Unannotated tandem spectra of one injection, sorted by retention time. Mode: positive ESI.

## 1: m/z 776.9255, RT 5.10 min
169.1351   10,
197.1280   12,
230.1119   19,
245.1129   100,
246.1153   22,
296.1948   19,
331.1623   11,
342.1792   9,
555.3292   12,
583.3265   44,
584.3325   17,
707.4168   13,
725.4134   24,
726.4301   13

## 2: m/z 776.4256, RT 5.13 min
197.1271   11,
230.1107   20,
245.1127   100,
246.1186   9,
296.1965   15,
355.1606   8,
395.2693   8,
455.2648   17,
583.3221   34,
584.3226   11,
626.3528   8,
707.4099   10,
725.4168   18,
726.4182   9

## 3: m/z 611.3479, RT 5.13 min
120.0794   8,
169.1324   15,
197.1278   13,
217.1316   11,
245.1132   100,
246.1170   8,
296.1955   25,
342.1819   18,
355.1611   8,
395.2660   11,
427.2771   8,
455.2665   13,
583.3259   20,
584.3273   12

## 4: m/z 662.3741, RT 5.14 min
197.1264   10,
245.1124   100,
246.1145   12,
296.1942   5,
298.1749   18,
342.1853   10,
395.2715   6,
397.2433   23,
455.2646   10,
496.3104   21,
497.3148   5,
583.3201   19,
584.3256   11,
593.3701   7

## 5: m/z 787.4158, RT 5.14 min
101.0706   19,
169.1315   18,
197.1302   22,
215.1357   18,
230.1108   41,
245.1122   100,
246.1192   16,
331.1612   37,
427.2810   12,
583.3338   26,
608.3463   11,
609.3427   12,
725.4113   14,
726.4371   17

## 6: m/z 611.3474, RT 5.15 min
169.1332   17,
195.1119   9,
197.1278   35,
217.1315   7,
245.1128   100,
246.1158   13,
296.1965   22,
342.1831   16,
395.2625   20,
427.2765   9,
455.2623   16,
555.3263   7,
583.3209   15,
584.3323   8

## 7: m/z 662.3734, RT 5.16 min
197.1264   10,
230.1129   10,
245.1125   100,
246.1177   14,
296.1952   12,
297.1843   10,
298.1779   15,
342.1775   14,
397.2425   25,
427.2734   8,
455.2625   17,
472.2930   8,
496.3103   16,
583.3268   13

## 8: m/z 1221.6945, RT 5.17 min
197.1243   7,
284.1203   6,
395.2650   12,
492.3182   10,
583.3298   17,
737.4438   7,
781.4624   7,
827.4284   50,
828.4380   15,
849.5444   10,
977.5804   13,
978.5804   13,
979.6219   6,
1221.6859   100

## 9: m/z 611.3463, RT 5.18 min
120.0789   14,
169.1374   14,
181.0932   16,
197.1289   53,
209.0960   16,
217.1282   15,
245.1126   100,
246.1234   15,
296.1967   43,
297.1971   14,
395.2622   17,
455.2570   21,
492.3091   16,
583.3266   22

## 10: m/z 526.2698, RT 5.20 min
155.0798   17,
211.1446   14,
216.1216   21,
217.1311   42,
229.1547   100,
245.1272   43,
246.1309   20,
269.1480   16,
277.1509   24,
286.1804   27,
305.1486   33,
342.1850   27,
383.2288   31,
399.2030   33

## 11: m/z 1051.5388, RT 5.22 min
229.1523   17,
245.1283   7,
286.1716   9,
383.2299   100,
384.2319   21,
399.2091   9,
455.2584   12,
583.3257   14,
627.3514   37,
628.3603   13,
661.3405   10,
827.4301   20,
890.4832   8,
1051.5454   14

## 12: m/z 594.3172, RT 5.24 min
195.1125   13,
217.1332   24,
227.0980   11,
244.1275   28,
245.1127   100,
246.1100   16,
342.1778   30,
427.2784   9,
428.2724   9,
455.2669   22,
473.3058   10,
555.3303   13,
583.3187   27,
584.3157   14

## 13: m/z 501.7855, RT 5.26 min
120.0820   14,
136.0737   51,
155.0798   30,
185.1629   45,
213.1545   20,
217.1314   32,
229.1533   100,
230.1567   14,
233.1271   20,
245.1282   39,
286.1711   38,
302.1495   14,
383.2307   22,
399.2044   14

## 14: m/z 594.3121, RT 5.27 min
120.0797   10,
209.0938   11,
217.1310   14,
241.1543   10,
245.1132   100,
246.1179   12,
342.1847   38,
343.1833   11,
427.2712   11,
455.2609   20,
456.2720   11,
472.2974   12,
583.3248   32,
584.3297   17

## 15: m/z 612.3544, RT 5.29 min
120.0788   32,
171.1485   100,
199.1062   29,
199.1441   95,
217.1305   28,
227.1035   47,
229.1181   45,
245.1225   60,
342.1807   56,
344.1797   65,
455.2639   26,
472.2928   29,
583.3216   67,
584.3251   31

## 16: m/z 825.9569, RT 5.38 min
199.1069   28,
227.1021   37,
230.1120   27,
296.1970   27,
331.1593   28,
344.1799   100,
345.1859   24,
395.2665   23,
527.2883   17,
583.3224   66,
626.3492   17,
707.4186   36,
725.4239   48,
726.4189   21

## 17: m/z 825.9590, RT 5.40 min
197.1318   21,
199.1050   33,
227.1045   33,
230.1113   29,
296.1903   18,
331.1584   21,
344.1783   100,
454.2242   26,
583.3198   40,
584.3308   16,
626.3550   20,
707.4106   32,
725.4202   49,
726.4291   15

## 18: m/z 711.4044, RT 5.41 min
199.1060   35,
227.1008   50,
229.1204   17,
296.1948   20,
298.1760   27,
342.1823   30,
344.1797   100,
345.1859   22,
397.2407   20,
398.2433   12,
455.2545   19,
472.2892   13,
496.3133   27,
583.3231   27

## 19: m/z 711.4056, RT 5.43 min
199.1065   57,
217.1370   18,
227.0981   37,
229.1197   37,
298.1732   43,
342.1778   21,
344.1817   100,
345.1903   18,
397.2434   30,
398.2470   16,
455.2655   28,
468.3144   17,
496.3105   42,
583.3200   48

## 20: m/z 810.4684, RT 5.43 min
120.0813   7,
200.1425   10,
213.0864   7,
229.1529   9,
263.1423   30,
264.1392   16,
360.1913   100,
361.1946   14,
538.3227   8,
594.3198   7,
616.2693   6,
638.3591   10,
639.3499   8,
644.0114   8

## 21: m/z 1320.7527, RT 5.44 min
169.1345   18,
296.1991   13,
342.1839   8,
367.2734   9,
395.2724   11,
455.2705   13,
583.3204   31,
849.5182   18,
926.5076   49,
927.5002   23,
928.4943   14,
977.5773   23,
978.5850   9,
1320.7546   100

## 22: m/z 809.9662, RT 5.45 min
167.1178   14,
229.1164   9,
244.1280   8,
245.1086   9,
263.1387   56,
264.1373   14,
308.1978   11,
360.1897   100,
361.1950   20,
391.2586   8,
519.2925   9,
583.3455   8,
638.3531   14,
701.8856   7

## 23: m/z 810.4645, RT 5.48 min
110.0728   8,
120.0804   10,
197.1285   9,
200.1410   22,
228.1380   10,
244.1337   10,
263.1405   40,
264.1425   11,
360.1922   100,
361.1948   19,
391.2198   11,
622.0302   9,
638.3674   8,
644.0175   8

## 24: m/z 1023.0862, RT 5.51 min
215.1400   6,
226.1200   6,
263.1357   14,
308.1964   6,
360.1921   100,
361.1995   28,
362.1966   14,
453.2473   7,
459.2672   6,
644.0081   8,
653.3651   9,
654.8378   7,
858.5829   6,
933.5508   6

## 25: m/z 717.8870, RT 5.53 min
169.1339   27,
245.1121   100,
246.1141   14,
292.1295   18,
310.1419   29,
342.1782   26,
381.2119   51,
409.2058   62,
455.2600   23,
480.2809   15,
508.2742   40,
509.2791   16,
583.3174   61,
584.3220   31

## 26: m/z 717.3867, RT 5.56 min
169.1317   28,
245.1141   100,
292.1264   16,
310.1385   16,
342.1807   23,
381.2133   35,
409.2076   55,
427.2667   15,
455.2656   14,
480.2776   12,
508.2813   35,
509.2771   16,
583.3206   57,
584.3268   27

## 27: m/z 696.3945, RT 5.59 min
120.0792   16,
200.1394   37,
217.1330   16,
245.1146   100,
296.1905   12,
342.1829   30,
355.1607   11,
358.2106   13,
427.2680   15,
455.2670   25,
472.2925   11,
583.3251   47,
584.3224   13,
638.3513   19

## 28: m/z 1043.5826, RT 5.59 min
245.1129   100,
246.1121   8,
342.1814   10,
355.1585   7,
373.1713   8,
455.2709   9,
472.2960   6,
583.3292   29,
584.3215   14,
638.3495   7,
827.4259   49,
828.4338   22,
829.4218   5,
865.4817   10

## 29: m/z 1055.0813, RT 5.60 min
200.1384   22,
245.1120   100,
373.1705   12,
396.1621   13,
410.2492   13,
583.3190   32,
827.4252   32,
828.4346   31,
829.4261   15,
941.0229   32,
941.5242   25,
942.0178   21,
942.5212   19,
1055.0834   26

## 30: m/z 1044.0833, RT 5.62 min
245.1120   100,
246.1152   11,
308.1954   6,
355.1634   9,
373.1730   7,
455.2605   12,
583.3222   35,
584.3270   10,
638.3452   8,
827.4328   37,
828.4391   24,
865.4828   9,
927.5286   5,
1032.6027   13

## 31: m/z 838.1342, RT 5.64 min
226.1183   16,
245.1134   100,
246.1144   15,
340.1602   18,
342.1763   11,
453.2388   10,
453.2575   13,
455.2668   16,
472.2911   10,
583.3262   28,
638.3501   13,
653.3567   14,
821.4241   12,
827.4203   13

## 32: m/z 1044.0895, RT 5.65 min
245.1119   100,
246.1167   14,
342.1809   9,
355.1576   7,
455.2670   7,
555.3237   7,
583.3198   21,
584.3317   9,
585.3277   7,
638.3541   8,
827.4290   35,
828.4230   21,
865.4786   7,
866.4788   6

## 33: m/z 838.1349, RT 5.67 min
226.1172   11,
245.1129   100,
340.1617   17,
342.1838   16,
453.2465   15,
455.2661   15,
472.2922   8,
583.3265   24,
584.3270   9,
638.3561   8,
653.3685   12,
654.3614   7,
821.4296   11,
827.4343   15

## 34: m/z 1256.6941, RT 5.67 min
245.1127   85,
246.1158   12,
342.1850   17,
355.1669   12,
453.2437   15,
455.2691   12,
583.3217   50,
635.3456   14,
653.3588   52,
654.3604   15,
827.4335   100,
828.4332   39,
829.4286   14,
1032.6201   13

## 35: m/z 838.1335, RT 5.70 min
148.0618   7,
245.1121   100,
246.1138   14,
296.1960   7,
340.1644   13,
342.1822   15,
453.2513   12,
455.2662   20,
583.3242   32,
584.3235   7,
638.3466   9,
653.3575   17,
821.4249   8,
827.4197   8

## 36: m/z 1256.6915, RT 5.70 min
245.1120   89,
246.1098   14,
453.2449   37,
455.2581   12,
583.3171   31,
584.3298   16,
635.3511   19,
653.3546   40,
654.3508   14,
827.4308   100,
828.4302   35,
829.4413   16,
1032.5934   13,
1033.6136   11

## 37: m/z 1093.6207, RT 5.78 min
227.1018   25,
229.1138   9,
247.1272   7,
344.1809   100,
345.1844   14,
454.2281   9,
455.2614   10,
583.3223   32,
584.3312   10,
638.3542   8,
926.4964   46,
927.4984   26,
928.4989   8,
1032.6185   8

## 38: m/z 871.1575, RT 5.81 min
199.1080   19,
226.1174   12,
227.1002   27,
340.1599   25,
342.1795   11,
344.1810   100,
345.1833   26,
453.2355   18,
455.2603   22,
583.3193   47,
584.3235   15,
638.3468   19,
653.3602   23,
654.3557   13

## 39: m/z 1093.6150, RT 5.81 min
199.1062   9,
227.1029   32,
344.1817   100,
345.1835   15,
455.2717   8,
472.2479   10,
583.3256   28,
584.3380   7,
585.3184   7,
638.3502   10,
926.5118   38,
927.5094   19,
928.5051   10,
1032.6140   9

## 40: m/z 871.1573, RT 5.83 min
197.1282   12,
199.1056   14,
227.1019   35,
340.1619   24,
344.1805   100,
345.1857   17,
427.2696   13,
453.2445   25,
455.2636   14,
583.3229   55,
584.3304   15,
635.3505   11,
638.3508   19,
653.3569   28

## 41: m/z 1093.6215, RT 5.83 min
199.1040   9,
227.1033   15,
229.1136   6,
344.1809   100,
345.1844   15,
455.2625   7,
472.2390   7,
583.3225   25,
584.3240   8,
639.3403   5,
865.4810   6,
926.4918   46,
927.5008   28,
1032.6223   6

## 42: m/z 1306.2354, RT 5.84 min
226.1191   13,
227.1001   20,
344.1824   100,
453.2529   12,
472.2419   14,
583.3268   39,
585.3300   13,
635.3588   17,
653.3633   42,
654.3596   18,
926.4979   78,
927.5013   45,
928.5072   23,
1025.5754   13

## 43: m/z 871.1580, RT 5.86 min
199.1058   27,
227.1040   33,
229.1168   16,
340.1640   15,
342.1777   14,
344.1785   100,
345.1861   15,
427.2736   15,
453.2472   21,
454.2434   13,
583.3179   27,
584.3242   21,
638.3477   21,
653.3621   20

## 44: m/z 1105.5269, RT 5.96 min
224.0913   3,
344.1824   5,
514.2726   3,
628.1380   3,
656.7673   3,
724.9972   3,
730.8749   4,
848.4864   3,
921.7420   3,
948.4759   4,
1084.5400   5,
1085.5535   7,
1086.5811   4,
1105.5280   100

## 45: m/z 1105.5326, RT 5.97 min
133.0863   4,
183.1020   3,
227.9855   3,
326.2007   4,
405.1288   4,
504.2029   4,
559.2836   4,
656.3210   4,
663.9399   4,
800.7377   4,
847.2073   4,
997.5040   4,
1077.2756   3,
1105.5323   100

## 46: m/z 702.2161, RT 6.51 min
223.0630   51,
225.0421   21,
281.0480   12,
285.0076   34,
297.0796   17,
299.0604   41,
341.0145   27,
355.0680   100,
356.0685   31,
357.0686   15,
359.0271   36,
360.0277   17,
371.1023   21,
429.0883   31

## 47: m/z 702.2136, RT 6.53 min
167.0544   14,
223.0637   42,
225.0417   19,
266.9991   17,
281.0492   13,
285.0099   26,
299.0604   40,
341.0167   17,
355.0688   100,
356.0694   33,
357.0670   19,
359.0284   38,
371.1031   17,
429.0900   21

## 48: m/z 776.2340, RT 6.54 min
223.0624   26,
266.9978   14,
281.0505   17,
285.0099   20,
299.0612   37,
341.0182   15,
355.0684   100,
356.0662   25,
357.0685   15,
359.0264   39,
371.0977   37,
372.1016   15,
429.0886   21,
430.0859   14

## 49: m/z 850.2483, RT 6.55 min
223.0610   11,
281.0527   13,
285.0050   11,
299.0592   46,
355.0680   100,
356.0717   20,
357.0619   12,
359.0218   33,
371.0995   46,
372.0941   9,
373.0954   9,
429.0802   12,
430.0816   9,
445.1207   9

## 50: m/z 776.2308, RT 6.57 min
223.0621   31,
225.0427   17,
281.0508   14,
285.0083   21,
299.0587   66,
300.0607   15,
341.0164   20,
355.0686   100,
356.0673   30,
357.0674   20,
359.0287   32,
371.1015   33,
429.0883   30,
430.0910   17

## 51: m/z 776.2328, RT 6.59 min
223.0645   38,
281.0492   32,
285.0041   20,
299.0595   55,
301.0621   15,
341.0181   21,
355.0714   100,
356.0675   32,
357.0658   21,
359.0257   43,
360.0238   21,
371.1026   41,
429.0898   21,
430.0902   16

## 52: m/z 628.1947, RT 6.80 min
223.0629   49,
224.0639   11,
225.0418   27,
266.9976   18,
281.0508   19,
285.0088   34,
299.0606   43,
300.0597   13,
341.0170   11,
355.0689   100,
356.0710   34,
357.0684   18,
359.0277   19,
371.1007   13

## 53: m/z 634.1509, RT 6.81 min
208.0287   12,
225.0539   20,
283.0513   12,
286.0083   14,
287.0084   27,
301.0560   23,
302.0581   14,
303.0564   15,
355.0701   12,
356.0707   21,
357.0680   32,
358.0661   24,
359.0738   23,
634.1470   100

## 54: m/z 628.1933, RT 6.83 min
223.0619   53,
225.0437   25,
266.9971   17,
281.0529   19,
285.0096   37,
286.0061   12,
287.0044   12,
299.0649   54,
300.0586   13,
355.0709   100,
356.0654   25,
357.0679   17,
359.0271   16,
371.1010   17

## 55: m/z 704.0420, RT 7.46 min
280.9592   5,
285.2010   5,
371.9095   6,
440.7304   5,
440.9375   6,
456.8438   5,
506.8201   5,
516.0192   6,
554.3713   6,
565.7414   5,
644.0128   100,
645.0227   15,
653.0832   6

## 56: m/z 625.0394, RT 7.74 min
393.9708   3,
413.9768   2,
455.9851   3,
475.9962   3,
477.9893   4,
540.0084   11,
541.0106   4,
558.0195   4,
622.0291   100,
623.0326   33

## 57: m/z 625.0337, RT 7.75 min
393.9718   3,
413.9791   3,
455.9894   3,
475.9950   4,
477.9910   5,
540.0085   14,
541.0120   4,
558.0177   4,
622.0290   100,
623.0322   32

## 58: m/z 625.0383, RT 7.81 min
393.9700   4,
413.9774   2,
455.9884   3,
475.9926   3,
477.9915   5,
540.0068   13,
541.0092   3,
558.0175   4,
622.0275   100,
623.0305   34

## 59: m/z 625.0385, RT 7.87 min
331.9539   2,
393.9720   4,
415.9713   2,
455.9888   4,
475.9934   4,
477.9913   6,
540.0062   14,
541.0109   4,
558.0170   4,
622.0294   100,
623.0325   36

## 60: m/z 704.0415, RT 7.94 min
324.9271   5,
392.8990   6,
452.9133   5,
504.9637   5,
552.9047   5,
556.7466   5,
602.0266   5,
644.0076   100,
645.0211   23,
646.0304   6

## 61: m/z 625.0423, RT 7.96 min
393.9680   3,
455.9861   2,
475.9919   3,
477.9890   5,
540.0052   12,
541.0062   3,
558.0178   4,
622.0283   100,
623.0311   32

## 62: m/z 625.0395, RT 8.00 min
393.9688   3,
413.9764   2,
455.9881   3,
475.9934   3,
477.9903   6,
540.0067   12,
541.0106   4,
558.0184   4,
622.0301   100,
623.0337   32

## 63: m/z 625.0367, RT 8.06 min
331.9540   2,
393.9711   3,
455.9866   3,
475.9953   3,
477.9896   5,
540.0072   13,
541.0101   3,
558.0170   4,
622.0294   100,
623.0313   35

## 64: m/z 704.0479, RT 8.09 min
302.9986   7,
370.8874   5,
439.7318   5,
492.3459   5,
516.8029   8,
525.8895   6,
602.0244   13,
638.0009   6,
644.0093   100,
645.0091   11

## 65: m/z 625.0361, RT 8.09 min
393.9708   3,
455.9882   3,
475.9931   3,
477.9901   5,
540.0054   13,
541.0095   3,
558.0159   4,
622.0277   100,
623.0311   31

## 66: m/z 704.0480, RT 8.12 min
135.0346   6,
200.9307   5,
245.9713   5,
409.0216   5,
453.9490   6,
602.0106   12,
603.0293   8,
644.0056   100,
645.0157   12

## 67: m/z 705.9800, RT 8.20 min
175.0577   4,
340.1018   5,
348.9185   4,
352.9846   5,
393.9854   5,
468.0001   4,
602.0145   6,
622.0394   7,
643.9317   6,
644.0137   100,
645.0131   15,
646.0205   4,
670.7516   4,
705.9777   15

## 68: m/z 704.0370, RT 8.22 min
244.9573   5,
308.9460   5,
344.8520   5,
358.9914   7,
393.8815   5,
406.6955   6,
602.0175   14,
617.0059   6,
643.9509   7,
644.0073   100,
644.1093   5,
645.0068   27,
646.0228   10,
685.9655   5

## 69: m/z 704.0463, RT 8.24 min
192.0418   5,
321.1422   4,
398.8278   5,
449.0107   4,
502.6701   5,
559.1980   4,
602.0238   7,
603.0515   4,
644.0086   100,
645.0150   14

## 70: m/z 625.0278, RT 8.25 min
393.9712   3,
413.9789   2,
455.9893   3,
475.9919   3,
477.9889   5,
540.0063   12,
541.0113   3,
558.0138   4,
622.0308   100,
623.0336   32

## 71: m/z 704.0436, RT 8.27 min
426.8215   5,
531.9438   5,
535.8280   4,
572.8405   4,
582.0236   8,
602.0227   13,
644.0058   100,
645.0062   18

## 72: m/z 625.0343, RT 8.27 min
393.9731   3,
413.9782   2,
415.9757   2,
455.9880   3,
475.9971   3,
477.9922   5,
540.0070   13,
541.0102   3,
558.0179   4,
622.0294   100,
623.0317   36

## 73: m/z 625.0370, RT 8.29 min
393.9729   3,
413.9785   3,
415.9727   3,
455.9885   3,
475.9915   3,
477.9906   5,
540.0073   14,
541.0098   4,
558.0189   5,
622.0294   100,
623.0326   35

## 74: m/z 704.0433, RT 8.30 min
387.3605   5,
424.9600   5,
425.9954   5,
486.8319   5,
490.9088   4,
571.8502   5,
602.0326   11,
622.0430   10,
644.0089   100,
644.9363   8,
645.0056   13

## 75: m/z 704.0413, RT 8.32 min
84.0817   4,
219.0139   4,
420.9494   4,
424.8244   4,
426.9742   5,
442.0833   3,
582.0388   4,
591.9208   4,
602.0358   10,
644.0152   100,
645.0211   11,
646.0124   5,
685.9819   5

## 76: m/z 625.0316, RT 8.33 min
393.9694   2,
413.9769   2,
455.9867   3,
475.9912   3,
477.9898   5,
540.0059   12,
541.0089   3,
558.0179   4,
622.0289   100,
623.0325   34

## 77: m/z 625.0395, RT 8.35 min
393.9705   4,
415.9745   2,
455.9888   2,
475.9933   3,
477.9897   5,
540.0073   12,
541.0074   3,
558.0177   4,
622.0301   100,
623.0324   31

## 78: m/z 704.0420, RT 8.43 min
84.9569   5,
325.9330   5,
433.8935   5,
520.2053   6,
541.0118   5,
582.0217   6,
644.0140   100,
644.9644   5,
645.0161   20,
697.9857   6

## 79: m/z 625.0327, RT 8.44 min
393.9706   3,
413.9758   2,
455.9875   3,
475.9927   3,
477.9878   6,
540.0051   12,
541.0075   4,
558.0159   4,
622.0295   100,
623.0323   38

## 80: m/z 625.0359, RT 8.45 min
331.9512   2,
351.9597   2,
393.9706   4,
415.9734   3,
455.9891   3,
475.9953   3,
477.9879   6,
540.0062   13,
541.0087   4,
558.0165   4,
622.0281   100,
623.0317   33

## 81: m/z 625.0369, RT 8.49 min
393.9694   3,
413.9765   2,
455.9850   3,
475.9909   3,
477.9911   5,
540.0056   12,
541.0092   4,
558.0157   4,
622.0284   100,
623.0312   32

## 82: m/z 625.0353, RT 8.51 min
393.9700   3,
413.9775   2,
415.9735   2,
455.9889   2,
475.9928   2,
477.9893   5,
540.0066   12,
541.0098   3,
558.0153   4,
622.0280   100,
623.0312   37

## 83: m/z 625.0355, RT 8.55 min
393.9697   3,
455.9874   3,
475.9927   3,
477.9900   6,
540.0072   15,
541.0128   3,
558.0197   5,
622.0297   100,
623.0327   37

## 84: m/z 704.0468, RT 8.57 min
169.0240   5,
304.9043   5,
358.7692   7,
390.8435   6,
414.7251   6,
426.8933   6,
460.8718   6,
525.8057   7,
552.8679   6,
602.0085   6,
644.0131   100,
645.0107   27,
646.0123   6

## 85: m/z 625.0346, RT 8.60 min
393.9695   3,
413.9756   2,
415.9749   2,
455.9865   2,
477.9878   5,
540.0075   12,
541.0068   3,
558.0172   4,
622.0279   100,
623.0313   36

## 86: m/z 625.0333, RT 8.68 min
393.9711   3,
455.9880   3,
475.9941   3,
477.9882   5,
540.0061   13,
541.0140   2,
558.0161   5,
622.0281   100,
623.0313   32

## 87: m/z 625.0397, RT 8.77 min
393.9718   3,
455.9880   2,
475.9949   3,
477.9891   5,
540.0040   12,
541.0060   3,
558.0146   4,
622.0275   100,
623.0311   32

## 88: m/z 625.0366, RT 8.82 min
393.9693   2,
413.9771   2,
415.9739   2,
455.9877   2,
475.9923   3,
477.9899   6,
540.0057   12,
541.0107   3,
558.0168   3,
622.0292   100,
623.0331   33

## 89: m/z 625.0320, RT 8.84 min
393.9696   3,
455.9877   3,
475.9941   3,
477.9878   4,
540.0065   12,
541.0070   3,
558.0173   4,
622.0291   100,
623.0322   34

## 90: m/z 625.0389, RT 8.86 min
393.9711   3,
413.9776   2,
455.9875   3,
475.9948   3,
477.9898   5,
540.0092   12,
541.0094   3,
558.0179   4,
622.0298   100,
623.0322   34

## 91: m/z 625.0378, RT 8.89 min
331.9542   2,
393.9696   3,
413.9768   3,
415.9727   2,
455.9861   3,
475.9952   3,
477.9901   5,
540.0069   13,
541.0096   4,
558.0174   4,
622.0294   100,
623.0323   35

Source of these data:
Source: Staphylococcus aureus
Mass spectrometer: impact
Method: positive polarity, MS2
Medium: RPMI + 10% LB
Time: 1.0 h
Strain: LAC
Project: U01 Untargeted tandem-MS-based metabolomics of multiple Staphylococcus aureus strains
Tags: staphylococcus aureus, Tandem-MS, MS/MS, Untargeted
